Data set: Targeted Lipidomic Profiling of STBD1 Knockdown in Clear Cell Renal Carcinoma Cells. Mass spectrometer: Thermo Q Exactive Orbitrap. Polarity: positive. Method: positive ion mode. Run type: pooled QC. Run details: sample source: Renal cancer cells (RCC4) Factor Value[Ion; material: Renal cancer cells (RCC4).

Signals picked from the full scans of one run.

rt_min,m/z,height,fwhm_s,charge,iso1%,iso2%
15.57,1032.8570,6.6e4,8,-,-,-
15.57,1479.0105,4.7e4,20,-,-,-
15.57,528.5361,4.6e4,15,2,77,-
15.60,1471.0391,3.7e5,10,1,94,-
15.60,694.6139,3.5e5,7,1,49,-
15.60,884.7556,2.0e5,23,1,58,23
15.60,599.5039,1.3e5,21,1,42,-
15.60,1520.9627,7.2e4,10,1,41,-
15.60,1012.8326,6.8e4,7,-,-,-
15.60,1058.8737,6.3e4,10,-,-,-
15.60,911.7707,4.7e4,21,-,-,-
15.62,728.6190,1.8e5,7,-,-,-
15.62,975.7421,1.3e5,7,1,66,-
15.62,970.7870,1.3e5,7,1,77,-
15.62,367.3362,6.9e4,7,-,-,-
15.62,996.8017,6.7e4,7,-,-,-
15.62,385.3473,5.9e4,7,-,-,-
15.62,1094.8945,4.0e4,7,-,-,-
15.65,818.7240,2.5e5,15,1,61,-
15.65,823.6790,2.2e5,13,1,52,-
15.65,1497.0546,8.2e4,16,-,-,-
15.68,849.6944,1.8e5,20,1,59,-
15.68,868.7383,1.6e5,6,1,57,-
15.68,873.6945,1.3e5,5,-,-,-
15.68,1503.0110,5.0e4,18,-,-,-
15.71,561.5581,5.0e5,6,-,-,-
15.71,894.7543,2.8e5,8,1,74,-
15.71,899.7121,2.1e5,8,1,75,-
15.71,754.6925,2.1e5,15,-,-,-
15.71,889.7118,1.6e5,23,1,65,-
15.71,729.6209,1.2e5,10,-,-,-
15.71,519.5307,1.0e5,6,2,47,-
15.71,239.1485,6.7e4,39,-,-,-
15.71,263.2367,5.2e4,39,-,-,-
15.71,644.4946,5.0e4,42,-,-,-
15.73,1318.3810,8.5e5,7,1,103,76
15.73,1317.3795,6.1e5,5,-,-,-
15.73,903.7273,3.5e5,19,1,49,17
15.73,1292.3750,3.3e5,5,-,-,-
15.73,780.7077,2.8e5,10,1,49,-
15.73,920.7692,2.8e5,10,1,73,-
15.73,1291.3703,2.3e5,5,-,-,-
15.73,445.1201,2.2e5,5,-,-,-
15.73,785.6632,2.0e5,11,1,69,-
15.73,925.7260,2.0e5,10,1,75,-
15.73,1293.3604,1.9e5,5,1,70,-
15.73,369.3516,1.9e5,13,1,33,-
15.73,1290.3616,1.8e5,5,-,-,-
15.73,752.7500,1.4e5,7,-,-,-
15.73,283.1899,8.4e4,8,-,-,-
15.73,584.4736,7.4e4,36,-,-,-
15.73,284.2944,7.4e4,8,-,-,-
15.73,1442.0170,7.1e4,8,1,120,-
15.76,801.8524,1.3e5,11,-,-,-
15.76,1463.9948,6.5e4,11,1,141,-
15.76,1485.9717,5.4e4,11,1,90,-
15.76,536.1659,4.7e4,10,-,-,-
15.76,915.7275,3.7e4,16,-,-,-
15.79,806.7232,2.8e5,11,1,54,-
15.79,946.7867,2.8e5,8,1,76,-
15.79,811.6781,1.7e5,13,1,72,-
15.79,1473.9749,1.7e5,13,1,87,-
15.79,951.7407,1.6e5,10,1,71,-
15.79,837.6949,9.2e4,14,1,53,-
15.79,882.7560,4.3e4,16,1,80,-
15.81,1447.0391,7.2e5,8,1,87,38
15.81,1430.0125,6.3e5,10,1,72,33
15.81,1451.9947,4.5e5,11,1,92,-
15.81,972.8015,3.0e5,7,1,71,-
15.81,1421.0245,2.3e5,10,1,80,40
15.81,1403.9996,2.1e5,10,1,80,29
15.81,977.7583,1.6e5,10,1,61,-
15.81,1425.9761,1.3e5,10,1,92,-
15.81,1495.9586,1.3e5,10,1,66,-
15.81,311.2577,4.6e4,27,-,-,-
15.81,501.0149,3.7e4,13,-,-,-
15.84,1473.0549,6.3e5,10,1,83,42
15.84,827.8698,5.7e5,7,1,61,-
15.84,898.7732,5.6e5,18,1,50,15
15.84,1456.0286,5.4e5,10,1,92,47
15.84,1478.0097,4.5e5,8,1,88,44
15.84,1499.9902,1.7e5,8,1,91,-
15.84,1521.9757,1.1e5,10,1,76,47
15.87,870.7553,7.5e5,8,1,56,-
15.87,875.7102,3.7e5,8,1,53,-
15.87,844.7393,2.8e5,20,1,70,-
15.87,832.7393,1.6e5,11,1,61,-
15.87,858.7568,1.3e5,10,1,65,-
15.87,554.5875,6.7e4,88,-,-,-
15.87,473.2651,6.6e4,25,-,-,-
15.87,863.7107,5.8e4,14,1,75,-
15.87,285.2058,4.0e4,36,-,-,-
15.87,459.2493,3.9e4,24,-,-,-
15.87,465.4528,3.8e4,11,-,-,-
15.90,908.7712,1.2e5,8,-,-,-
15.90,757.6691,9.8e4,5,-,-,-
15.90,934.7875,9.4e4,6,-,-,-
15.92,1070.8935,4.5e5,8,1,62,29
15.92,495.4411,2.7e5,6,-,-,-
15.92,1048.9121,2.6e5,5,1,66,-
